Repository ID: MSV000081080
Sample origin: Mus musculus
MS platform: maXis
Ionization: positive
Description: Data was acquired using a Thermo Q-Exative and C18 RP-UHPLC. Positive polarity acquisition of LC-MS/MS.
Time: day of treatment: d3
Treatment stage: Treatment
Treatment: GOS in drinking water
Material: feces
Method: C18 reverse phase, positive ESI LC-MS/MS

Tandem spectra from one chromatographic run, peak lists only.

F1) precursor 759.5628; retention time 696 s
135.0620(3), 157.1309(3), 186.1344(4), 237.1741(5), 302.2386(3), 373.2534(3), 375.2533(3), 380.7612(4), 399.4862(3), 400.2853(3), 402.7805(5), 409.8038(4), 411.7740(3), 438.3126(5), 447.3180(3), 460.3133(3), 489.3521(4), 496.3519(4), 554.4482(3), 621.4609(3), 635.9758(3), 713.0833(3), 723.5364(3), 726.5580(3), 740.2111(5), 740.2685(6), 740.5418(5), 759.5648(100)

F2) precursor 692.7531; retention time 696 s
144.0844(6), 172.1263(7), 191.1346(7), 315.2129(9), 389.2454(6), 389.2713(6), 396.2634(6), 396.7769(6), 410.7923(9), 411.9417(7), 417.2957(7), 419.3728(6), 424.3036(8), 424.7927(6), 461.3140(6), 475.3276(9), 496.1305(6), 512.3528(6), 538.3879(6), 553.3908(9), 626.4459(6), 648.4043(6), 655.9678(6), 656.7075(6), 678.7396(7), 688.9896(7), 690.4604(7), 692.7510(100)

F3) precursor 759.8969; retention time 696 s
99.0873(3), 117.0978(6), 233.1870(5), 313.2268(4), 331.2213(4), 364.2701(4), 371.7565(3), 373.2606(4), 388.2619(5), 389.2794(4), 402.2772(4), 438.3127(4), 460.3242(5), 460.8231(4), 489.3526(4), 525.8972(3), 547.4021(3), 692.5088(4), 692.9961(3), 703.4952(3), 725.5642(3), 740.0406(3), 740.2188(10), 740.8810(4), 757.5660(3), 758.1592(3), 758.2920(3), 759.8978(100)

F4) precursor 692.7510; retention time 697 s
303.1617(9), 325.2249(11), 351.2488(9), 357.2506(8), 388.2570(12), 403.7686(8), 404.2841(8), 443.8200(8), 446.3071(9), 481.3671(10), 490.3239(8), 504.3541(11), 504.8517(8), 512.7076(9), 540.3903(8), 540.8923(10), 580.4017(10), 583.4326(8), 598.9244(9), 604.4413(9), 620.4586(9), 635.4586(8), 656.2278(15), 665.5293(8), 671.0026(8), 677.9778(9), 678.4761(8), 692.7525(100)

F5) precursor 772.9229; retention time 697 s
172.1187(10), 175.1456(8), 230.1571(7), 389.2737(7), 395.2759(12), 409.2911(8), 424.3035(8), 431.3018(14), 438.3120(9), 438.8177(8), 447.3208(8), 466.3336(7), 467.3332(8), 482.3640(11), 496.3540(8), 511.8617(8), 554.4125(12), 569.4145(9), 723.5133(8), 725.5393(79), 725.7140(7), 725.7694(8), 725.8732(100), 726.0175(9), 726.2069(48), 726.5370(29), 726.8727(14), 738.5560(11)

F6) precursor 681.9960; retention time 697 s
175.0506(12), 223.1537(14), 231.0779(8), 309.1971(8), 343.2507(9), 346.2221(9), 354.9059(9), 358.2320(9), 371.2583(11), 373.2542(9), 386.7113(11), 388.2667(14), 396.3171(8), 402.2719(8), 419.2867(10), 450.6519(8), 467.3173(8), 468.8419(8), 504.3690(10), 539.6336(9), 542.7322(9), 604.1074(8), 604.4006(8), 606.4306(9), 658.1492(9), 665.9755(9), 677.9986(14), 681.9952(100)

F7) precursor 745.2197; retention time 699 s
108.0931(8), 132.9948(3), 247.8349(3), 351.7625(3), 380.2675(7), 389.2740(4), 447.3233(5), 447.3695(3), 467.3310(5), 482.3219(3), 496.3635(4), 525.3755(5), 554.3995(4), 554.8979(3), 603.4419(4), 679.5338(5), 704.0021(7), 708.1577(4), 725.5394(27), 725.7653(5), 725.8727(31), 725.9677(4), 726.0270(6), 726.2053(14), 726.5440(8), 727.6904(4), 733.7630(3), 745.2196(100)

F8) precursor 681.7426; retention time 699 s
145.0951(8), 267.1865(8), 371.2603(10), 373.2690(7), 415.2858(7), 426.9657(7), 432.7940(8), 439.3116(7), 442.2918(8), 446.3147(12), 447.3190(8), 454.8007(8), 460.3290(7), 475.6650(7), 482.3399(7), 511.3648(12), 527.3746(7), 564.4621(7), 591.4252(11), 599.4410(9), 612.4464(8), 621.4537(8), 653.4590(9), 657.9694(7), 666.2463(8), 667.2560(11), 668.2798(7), 681.7437(100)

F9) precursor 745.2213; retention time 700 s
255.1700(3), 331.2285(3), 351.2484(4), 371.2539(3), 379.2643(3), 380.2702(7), 389.2712(4), 409.7803(3), 438.3120(6), 447.3237(6), 467.3387(4), 467.8400(4), 496.3516(4), 496.8589(3), 525.3849(4), 526.3853(3), 554.4073(4), 563.4184(3), 621.4632(3), 714.4941(3), 725.5330(14), 725.8722(15), 726.2123(6), 726.8764(3), 729.2676(3), 741.5458(4), 743.1533(4), 745.2221(100)

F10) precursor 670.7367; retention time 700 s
186.1320(13), 206.1554(13), 231.1320(12), 254.1403(12), 298.1458(12), 313.2123(11), 344.2343(12), 402.2799(12), 402.3392(12), 430.7948(13), 445.7355(12), 453.3183(18), 484.0877(12), 526.8640(12), 623.2042(14), 623.4344(12), 634.4759(13), 634.7063(21), 649.9686(17), 655.9876(17), 666.9899(13), 667.4604(32), 667.7253(23), 667.8281(17), 667.9545(12), 668.1063(12), 668.4546(15), 670.7386(100)

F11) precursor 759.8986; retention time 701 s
117.0977(1), 157.1287(2), 186.1337(1), 273.2061(2), 313.2147(1), 351.2411(1), 371.2649(1), 373.7576(1), 381.2687(2), 409.2887(2), 409.7851(1), 431.3018(2), 460.8230(1), 467.3414(2), 489.3401(2), 496.3639(1), 518.3735(3), 518.8779(1), 525.3784(2), 547.4023(1), 549.3917(1), 554.3989(1), 555.3977(1), 605.9420(1), 692.5070(1), 693.0063(1), 723.5488(1), 759.8992(100)

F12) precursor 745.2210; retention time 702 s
117.0981(2), 215.1576(2), 331.2267(2), 351.2444(2), 371.2611(2), 373.2641(2), 380.7692(3), 400.7897(2), 409.2929(3), 409.7918(4), 438.3080(3), 448.3228(2), 467.3366(6), 467.8421(2), 468.3446(2), 496.3560(2), 505.3646(3), 525.3837(3), 554.9010(2), 583.9242(2), 621.4536(2), 680.5020(2), 692.7553(2), 725.5447(6), 725.8704(6), 726.2028(4), 737.5482(2), 745.2217(100)

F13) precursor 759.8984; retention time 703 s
179.1285(1), 255.1693(1), 402.2808(2), 409.2891(1), 431.8022(1), 433.3028(1), 438.8150(2), 447.3203(2), 460.3266(1), 467.3343(2), 489.3452(2), 496.3564(2), 505.3622(1), 518.3749(1), 518.8723(1), 525.3867(1), 547.9025(1), 554.3988(2), 576.9188(1), 583.9275(1), 584.4318(1), 665.4823(1), 666.4974(1), 679.5040(1), 723.5285(1), 737.5358(1), 756.3813(1), 759.8985(100)

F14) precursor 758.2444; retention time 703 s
117.0952(79), 118.1002(50), 179.1251(54), 186.1351(55), 313.2151(57), 351.2468(54), 364.2581(57), 375.2561(76), 380.2699(75), 389.2729(100), 402.2794(58), 431.3024(73), 438.3100(99), 438.8190(50), 447.3219(50), 467.3295(100), 467.8441(66), 489.3514(76), 489.8456(50), 496.3600(56), 505.3744(70), 518.3754(53), 518.8667(53), 525.3797(84), 583.9250(59), 605.9395(59)

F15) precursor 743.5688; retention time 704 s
117.0987(41), 157.1147(31), 186.1331(44), 313.2156(30), 351.2484(35), 380.2700(36), 380.7670(31), 389.2720(46), 409.2879(68), 438.3120(100), 438.8137(48), 447.3194(68), 467.3354(35), 467.8369(36), 487.3501(31), 496.3578(64), 496.8632(31), 497.3755(33), 505.3593(58), 525.3807(40), 525.8755(30), 554.4020(50), 554.9058(31), 583.9254(34), 621.4487(31), 725.5524(37), 740.5503(78), 740.7829(35)

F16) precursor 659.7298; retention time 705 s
175.0412(20), 235.1756(14), 252.1825(13), 255.0719(18), 363.2386(13), 388.2680(17), 389.2721(17), 405.2678(18), 406.9544(14), 410.2819(21), 415.9591(13), 424.2921(22), 436.2881(19), 460.3197(13), 460.8292(22), 467.8226(13), 468.3181(16), 488.3534(16), 496.3465(14), 511.3645(19), 613.4339(13), 617.2437(17), 649.9530(17), 655.9576(13), 656.2529(14), 656.9704(14), 657.8173(13), 659.7289(100)

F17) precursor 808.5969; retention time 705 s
133.0935(5), 248.1809(5), 281.1961(5), 315.7156(5), 331.2302(7), 417.2820(7), 445.1190(5), 446.8152(5), 451.3103(6), 504.3544(8), 518.3678(5), 533.3832(6), 740.7868(5), 744.8786(5), 745.2165(7), 745.3715(5), 759.5599(12), 759.6323(5), 759.7274(5), 759.8980(43), 760.2323(25), 760.5619(5), 760.9071(11), 761.5676(5), 785.2521(5), 804.2623(6), 806.6320(5), 808.5985(100)

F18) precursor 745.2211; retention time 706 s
117.0980(1), 351.2407(1), 371.2579(2), 380.2690(2), 380.7681(1), 389.2745(2), 409.2904(2), 409.7874(2), 438.3128(3), 438.8108(1), 447.3160(2), 467.3392(3), 467.8367(2), 496.3537(3), 496.8588(1), 505.3626(1), 525.3832(2), 525.8807(1), 554.3989(1), 583.4269(1), 583.9284(1), 612.4507(1), 621.4608(1), 679.5015(1), 729.0233(1), 737.5424(2), 738.5520(1), 745.2219(100)

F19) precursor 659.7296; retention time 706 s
194.1306(9), 255.0755(14), 376.9217(9), 380.3181(9), 395.7746(9), 402.7820(14), 445.3243(12), 453.8137(12), 459.1145(9), 460.8285(10), 474.0234(11), 483.3357(11), 489.3363(10), 540.4009(9), 553.7496(10), 562.4031(9), 563.3956(9), 576.4230(10), 579.8025(9), 624.1029(10), 625.4744(10), 635.4528(10), 639.0361(12), 648.1293(9), 656.9918(11), 659.7309(100)

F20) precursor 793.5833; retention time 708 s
175.1505(15), 186.1439(10), 288.1984(10), 337.7296(10), 437.8173(10), 496.3539(12), 570.4108(10), 618.9439(9), 627.9536(13), 659.2101(9), 705.5053(9), 709.1006(11), 712.1107(9), 727.6645(12), 729.8058(9), 740.7164(11), 744.0532(9), 744.8877(61), 745.2194(100), 745.5557(59), 745.8802(30), 746.2171(34), 746.8485(9), 746.9322(10), 750.5421(9), 774.9133(10), 780.9073(9), 793.5876(100)

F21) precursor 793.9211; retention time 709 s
247.8509(5), 267.2909(5), 313.2126(6), 337.7333(6), 366.2582(10), 371.2659(6), 380.7877(5), 395.7789(5), 420.2908(5), 424.2941(13), 438.3194(7), 453.3205(6), 482.3375(8), 540.9062(5), 697.1870(5), 718.7613(10), 727.9329(5), 736.4916(6), 744.8870(29), 745.2192(66), 745.5578(36), 745.8837(17), 746.2289(18), 746.5621(7), 779.8134(6), 782.5917(6), 788.8050(5), 793.9217(100)

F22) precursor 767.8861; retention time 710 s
90.9843(6), 132.9927(10), 158.9720(8), 230.1691(7), 313.2121(6), 331.2650(7), 365.7475(8), 366.7405(6), 485.6642(6), 554.9015(6), 563.2073(6), 707.2597(6), 719.0288(7), 725.8634(12), 726.5121(6), 739.7160(7), 744.0533(6), 744.1196(8), 744.7910(7), 744.8853(83), 745.2191(100), 745.3372(6), 745.5568(91), 745.6774(8), 745.8864(44), 746.2251(17), 746.5540(13), 746.8956(11)

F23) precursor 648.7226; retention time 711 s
90.9822(10), 186.1377(9), 231.0598(10), 327.2466(12), 328.2492(9), 330.8926(11), 337.1857(9), 345.2228(12), 361.0179(9), 391.9559(10), 395.2453(9), 417.2903(10), 423.7888(9), 429.1177(9), 438.3034(11), 446.3071(10), 450.9728(9), 475.3234(9), 481.2974(9), 496.3468(10), 503.5702(9), 519.3735(17), 526.8669(10), 569.4061(9), 595.8051(9), 612.4427(10), 643.1541(10), 648.7216(100)

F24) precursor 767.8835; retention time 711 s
88.0539(9), 117.0969(7), 397.0536(7), 463.2392(8), 494.0198(9), 497.3528(8), 606.4404(7), 707.7518(8), 725.5208(7), 725.8462(8), 726.2097(9), 744.2760(8), 744.8906(95), 745.1288(13), 745.2208(100), 745.4837(10), 745.5582(95), 745.8921(53), 746.2207(16), 746.6068(10), 746.6755(8), 747.4468(7), 750.0461(7), 758.1869(7), 764.9037(23), 765.2226(8), 765.5859(13), 765.7952(7)

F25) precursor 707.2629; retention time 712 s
151.0876(19), 230.1571(21), 314.2269(21), 321.2112(22), 391.2793(21), 454.3151(20), 461.3115(22), 475.3408(20), 497.8450(19), 512.3619(23), 519.3599(34), 542.7204(26), 548.3647(19), 556.4060(19), 562.0852(25), 562.3964(31), 562.8962(27), 597.9421(19), 620.9540(21), 670.7311(22), 670.9906(37), 671.0387(24), 671.2138(22), 691.5127(19), 692.7421(21), 693.7390(19), 703.4215(19), 707.2612(100)

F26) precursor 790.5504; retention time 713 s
157.1324(7), 186.1367(8), 233.1851(8), 255.1659(9), 259.1957(7), 273.1957(7), 366.2520(11), 395.2715(14), 409.2943(10), 419.2944(8), 424.2987(10), 438.3129(10), 496.3594(8), 525.3815(10), 612.4490(7), 621.4591(7), 686.0059(7), 709.5166(7), 744.8888(90), 745.2213(100), 745.4249(7), 745.5610(51), 745.8878(51), 746.2234(20), 746.5585(11), 746.8828(11), 787.8275(7), 788.9284(9)

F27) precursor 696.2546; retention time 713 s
158.9737(16), 178.0742(14), 210.9391(12), 221.0189(16), 255.0929(17), 258.1758(14), 323.2127(12), 330.2246(16), 374.2454(14), 382.2449(11), 391.2683(14), 409.2810(11), 425.7729(12), 432.3038(12), 445.4937(13), 447.3196(14), 538.3887(13), 591.4180(16), 599.4417(16), 659.7241(16), 660.4947(13), 681.5196(12), 692.4990(29), 692.9926(14), 693.4216(14), 694.3833(14), 694.5038(12), 696.2574(100)

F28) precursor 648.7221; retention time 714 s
135.0112(7), 175.0153(8), 192.9668(7), 213.0259(7), 228.8324(7), 236.9324(7), 293.6771(7), 331.2295(9), 350.2293(7), 373.2512(9), 380.2689(13), 467.3403(7), 489.3347(7), 489.4535(7), 494.4229(7), 518.3634(7), 525.3726(10), 555.9521(7), 562.8925(7), 595.2626(7), 598.7892(8), 603.7615(8), 604.1182(7), 607.4504(7), 642.4750(9), 644.3964(7), 645.1435(7), 648.7203(100)

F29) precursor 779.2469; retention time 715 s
87.0552(7), 314.2112(6), 335.7385(6), 339.7245(6), 340.2377(6), 368.9146(6), 389.2691(12), 438.8175(6), 489.8432(7), 518.3701(10), 525.3721(7), 525.4204(7), 593.5178(7), 605.4351(8), 671.2510(7), 699.5263(9), 740.3395(6), 744.2935(6), 744.8418(7), 755.3279(6), 759.5383(9), 759.6091(10), 760.2362(8), 760.5714(7), 774.3618(7), 775.8895(7), 777.2911(12), 779.2455(100)

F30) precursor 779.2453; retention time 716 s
117.0988(5), 208.1502(5), 215.1579(7), 273.7062(5), 284.1881(7), 380.7946(5), 407.9421(5), 409.2986(8), 409.7792(5), 414.0480(5), 431.2965(5), 460.8195(10), 491.3487(7), 505.3654(5), 518.3821(5), 525.7087(5), 547.9369(5), 583.9326(5), 707.9955(7), 718.2895(5), 729.0389(5), 733.5494(5), 743.7830(5), 749.0312(5), 759.8770(5), 775.1910(5), 777.0908(5), 779.2476(100)

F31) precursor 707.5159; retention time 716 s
177.1333(16), 239.1497(15), 257.1797(13), 302.2315(14), 308.8584(14), 345.2317(14), 349.2093(13), 356.0044(15), 359.7465(23), 415.2990(24), 431.9684(13), 459.9890(15), 480.3474(13), 490.3330(14), 511.3495(16), 534.8765(14), 615.4232(13), 625.4209(13), 641.4716(15), 655.4849(15), 656.4829(14), 663.9814(22), 670.9808(13), 674.0035(14), 696.3113(14), 703.1478(15), 705.5346(21), 707.5156(100)

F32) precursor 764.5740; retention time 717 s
117.0988(5), 169.1059(5), 187.1396(6), 302.2275(6), 400.2978(6), 438.3108(15), 447.3145(6), 462.3105(6), 563.4067(7), 582.9230(5), 584.4153(6), 679.5095(5), 729.7623(5), 736.3344(5), 739.3315(5), 740.3264(5), 744.5458(5), 744.7595(5), 744.8893(24), 745.2258(29), 745.5499(16), 745.9019(8), 746.2186(8), 758.0217(5), 759.1606(5), 760.5580(5), 760.8978(9), 764.5660(100)

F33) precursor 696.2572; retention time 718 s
99.0813(12), 186.1375(13), 191.1423(11), 329.8948(12), 363.2421(12), 402.7740(12), 403.2695(13), 432.8026(13), 445.3033(14), 453.3141(12), 456.3540(12), 488.3443(13), 504.3528(13), 511.3585(14), 526.8936(12), 560.1443(15), 575.4259(13), 577.4083(17), 584.4167(13), 612.9340(13), 621.4432(19), 643.9504(15), 659.7508(17), 659.9806(12), 680.4899(13), 692.7369(12), 694.4842(12), 696.2525(100)

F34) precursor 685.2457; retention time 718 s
151.0947(16), 175.0437(24), 365.2303(15), 416.9568(16), 453.8094(27), 456.9531(14), 465.6636(16), 470.3307(14), 483.8210(18), 489.6764(14), 504.8578(16), 569.4096(15), 613.9335(24), 648.9784(23), 649.2230(15), 658.1790(16), 666.4930(16), 670.7391(30), 671.4670(15), 673.1564(16), 680.7441(15), 681.4868(29), 681.7386(22), 682.2374(15), 682.5050(25), 683.1606(14), 683.4218(15), 685.2475(100)

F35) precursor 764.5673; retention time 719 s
215.1727(5), 239.2071(5), 244.1707(4), 409.2924(7), 438.8088(7), 438.8776(5), 462.3223(6), 467.3322(5), 475.6815(5), 485.8773(5), 496.3533(6), 563.4150(7), 584.4300(8), 612.9620(5), 621.4551(8), 641.4592(7), 679.5094(6), 696.2612(5), 729.5188(5), 744.2733(5), 744.8884(27), 745.2202(16), 745.5524(18), 745.8871(7), 752.2291(5), 758.2772(7), 762.3007(5), 764.5683(100)

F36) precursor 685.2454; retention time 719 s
158.9715(9), 205.1512(7), 275.1673(7), 343.2458(6), 359.2398(7), 361.2435(10), 372.2498(7), 373.2362(6), 374.7625(7), 405.2665(7), 411.9535(6), 424.3136(6), 445.9738(7), 459.9870(7), 463.9909(6), 465.3236(6), 546.4092(8), 548.3395(6), 552.0374(7), 648.4600(14), 648.7038(6), 648.9783(6), 657.4636(6), 670.4904(6), 670.9878(8), 682.2319(7), 682.4871(21), 685.2443(100)

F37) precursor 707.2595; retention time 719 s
90.9802(37), 231.1133(18), 317.1964(18), 334.2231(18), 346.7167(22), 391.9427(20), 397.9321(21), 402.7905(18), 433.7823(20), 459.3136(19), 464.6635(22), 475.3212(19), 489.8996(18), 491.8376(18), 495.8579(19), 511.8464(19), 530.0320(41), 541.8553(18), 549.3501(20), 583.9301(19), 625.4381(23), 655.8843(18), 666.2297(20), 671.2577(19), 674.2174(18), 680.9240(23), 704.5372(18), 707.2663(100)

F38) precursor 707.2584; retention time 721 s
101.1017(14), 174.0347(13), 299.0073(12), 329.2804(11), 343.2310(13), 359.7486(12), 390.2716(15), 395.9397(14), 396.9372(16), 409.2914(13), 409.7854(12), 411.3564(12), 426.2914(13), 434.2916(13), 468.3306(12), 473.3299(12), 489.3540(19), 496.8632(18), 508.3575(15), 518.8596(13), 525.3828(17), 577.8973(15), 647.0095(13), 673.9953(12), 674.4700(21), 691.7831(13), 700.0325(11), 707.2639(100)

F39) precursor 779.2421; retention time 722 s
150.1026(2), 157.1181(2), 175.1430(3), 186.1330(2), 343.2956(2), 373.2528(3), 373.7541(3), 380.2668(2), 409.2871(2), 410.3082(2), 431.3040(2), 431.8006(3), 438.3107(4), 460.3223(2), 467.3347(4), 467.8394(2), 496.3650(2), 496.8487(2), 496.8848(2), 518.8609(2), 524.3665(3), 547.3870(4), 547.8965(2), 554.4014(3), 583.4283(2), 723.5212(2), 739.8044(2), 779.2426(100)

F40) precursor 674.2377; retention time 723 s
233.0877(27), 235.1471(28), 301.2318(34), 315.1986(29), 358.2452(36), 388.7684(30), 403.4470(26), 421.9552(28), 431.9576(30), 436.3069(29), 446.3090(29), 460.3233(36), 467.3366(27), 473.1778(33), 496.3531(32), 516.3668(26), 534.8754(36), 540.5041(27), 547.3940(43), 547.8872(31), 569.4164(31), 581.0839(27), 584.4145(26), 599.4012(28), 664.9722(29), 670.9767(29), 671.4833(27), 674.2437(100)

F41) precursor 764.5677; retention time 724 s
157.1078(3), 186.1328(3), 380.2657(5), 380.7637(3), 381.2658(2), 389.2787(3), 409.2845(3), 438.3115(3), 438.8143(3), 447.3181(4), 467.3328(3), 467.8418(3), 496.3574(4), 496.8536(2), 524.3721(2), 525.3727(3), 554.3996(3), 583.4185(3), 621.4583(2), 622.4515(2), 670.4852(2), 679.4970(2), 729.2763(2), 737.5413(3), 738.5430(2), 744.8876(2), 745.5561(4), 764.5681(100)

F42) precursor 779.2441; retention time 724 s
117.0960(4), 150.1039(3), 175.1379(2), 208.1464(2), 318.2134(2), 344.2409(2), 375.2606(2), 389.2767(2), 401.2703(2), 402.7850(2), 409.2899(2), 431.3067(4), 438.3101(5), 439.8193(2), 460.3367(3), 467.3354(3), 487.3683(3), 490.3749(2), 491.3454(3), 518.3683(4), 583.4356(3), 612.9423(2), 634.9741(2), 641.9526(2), 663.4689(2), 730.3948(2), 776.5333(2), 779.2432(100)

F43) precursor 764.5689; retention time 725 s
115.0868(2), 186.1347(2), 351.2421(1), 351.7415(2), 380.2689(2), 380.7696(2), 409.2922(2), 409.7881(2), 425.2129(1), 429.3016(2), 438.3144(3), 438.8138(2), 447.3164(2), 448.3228(1), 467.3343(3), 468.3317(2), 495.3621(1), 525.3741(2), 526.3837(1), 554.4056(2), 554.8959(3), 611.4456(2), 641.4693(1), 679.5027(2), 737.5403(2), 738.5540(2), 745.2233(2), 764.5695(100)

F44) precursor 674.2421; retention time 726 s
117.1116(12), 226.9675(10), 235.1810(11), 350.2425(12), 369.1266(10), 421.2906(13), 424.7825(11), 435.9590(10), 438.8185(10), 461.3205(10), 461.8139(12), 473.9792(11), 485.0102(11), 493.3306(11), 512.3444(10), 541.3882(11), 569.4269(13), 570.3904(11), 583.4155(17), 591.4263(15), 596.3321(10), 605.4521(16), 621.4524(11), 624.5189(11), 637.7087(10), 670.9893(16), 671.2579(10), 674.2386(100)

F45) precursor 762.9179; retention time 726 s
175.1455(32), 186.1345(39), 197.1289(39), 233.1873(32), 313.2178(33), 371.2556(29), 380.2654(41), 380.7614(32), 389.2678(44), 409.2945(58), 438.3130(100), 447.3168(62), 458.3344(36), 467.3321(86), 467.8367(34), 487.3469(33), 496.3603(41), 496.8592(92), 505.3694(50), 525.3802(56), 563.4176(58), 583.9200(44), 679.4947(35), 737.5468(42), 738.5638(29), 757.5750(30), 760.2324(50), 760.5624(34)

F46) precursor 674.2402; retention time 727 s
173.1232(6), 301.2391(6), 366.2491(7), 374.2600(6), 394.2761(6), 401.9482(6), 406.9491(8), 407.2780(5), 420.2953(6), 420.4868(5), 424.8355(5), 432.2846(6), 447.3152(8), 475.3284(8), 484.3665(6), 489.3406(5), 518.3591(5), 541.4017(5), 547.3881(8), 555.9256(6), 599.3942(5), 610.1056(5), 642.9603(7), 648.8768(6), 659.7338(5), 659.9993(6), 670.9628(6), 674.2404(100)

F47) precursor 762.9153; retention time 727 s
157.1117(42), 175.1407(50), 233.1931(51), 248.1850(49), 342.2395(47), 342.7449(42), 351.2458(51), 380.2674(71), 389.2699(83), 409.2887(82), 438.3119(100), 447.3159(97), 467.3327(70), 496.3561(98), 496.8607(70), 505.3615(97), 525.3798(68), 545.4038(46), 554.9015(50), 563.4090(56), 583.4211(48), 612.4513(63), 612.9456(49), 621.4515(66), 641.9713(47), 722.3093(45), 737.5391(64), 738.5450(58)

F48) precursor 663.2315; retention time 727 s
87.0528(22), 121.0685(20), 147.0940(18), 216.9921(17), 244.1737(18), 252.9905(23), 291.0376(20), 293.0387(17), 301.2046(18), 313.1869(20), 330.1142(17), 343.3709(19), 348.9041(24), 388.2595(25), 429.0720(20), 445.6505(21), 463.3058(26), 483.3432(17), 489.3408(19), 547.3994(18), 547.9065(18), 614.4394(18), 623.1133(18), 626.6915(25), 659.4836(23), 660.2066(31), 660.6481(18), 663.2287(100)

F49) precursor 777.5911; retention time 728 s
81.0448(69), 157.1099(91), 197.1275(55), 224.1607(63), 277.2190(72), 375.2437(60), 380.2613(56), 409.2839(64), 431.3027(55), 433.2990(79), 467.8374(74), 489.3456(76), 495.8445(63), 497.3689(62), 554.4190(57), 563.4020(72), 583.0559(52), 583.9347(57), 603.4407(70), 605.4432(73), 612.4406(61), 714.2532(57), 733.2662(56), 743.7823(100), 774.6070(79), 774.9113(56), 775.6749(57), 775.8574(56)

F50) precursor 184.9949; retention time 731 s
92.9572(10), 98.9505(6), 98.9698(11), 100.9644(13), 101.9671(11), 102.9653(8), 114.9648(14), 116.9784(100), 118.9723(17), 126.9745(13), 128.0683(14), 128.9720(8), 130.9605(9), 132.9556(7), 132.9728(9), 138.9613(10), 143.9644(7), 144.0956(6), 148.9700(17), 150.9617(11), 158.9653(8), 159.9720(7), 160.9642(11), 167.0822(7)

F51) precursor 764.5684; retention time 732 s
117.0988(1), 186.1350(3), 215.1577(1), 233.1857(1), 305.8900(1), 313.2108(1), 342.2409(1), 380.2633(1), 389.2778(1), 409.2902(2), 409.7935(1), 438.3072(2), 438.8145(1), 447.3174(1), 467.3345(2), 467.8344(2), 495.8509(1), 496.3561(2), 525.3787(2), 545.4040(1), 554.4060(2), 563.4127(1), 583.4286(1), 621.4517(1), 679.4999(1), 737.5446(2), 759.2936(1), 764.5696(100)
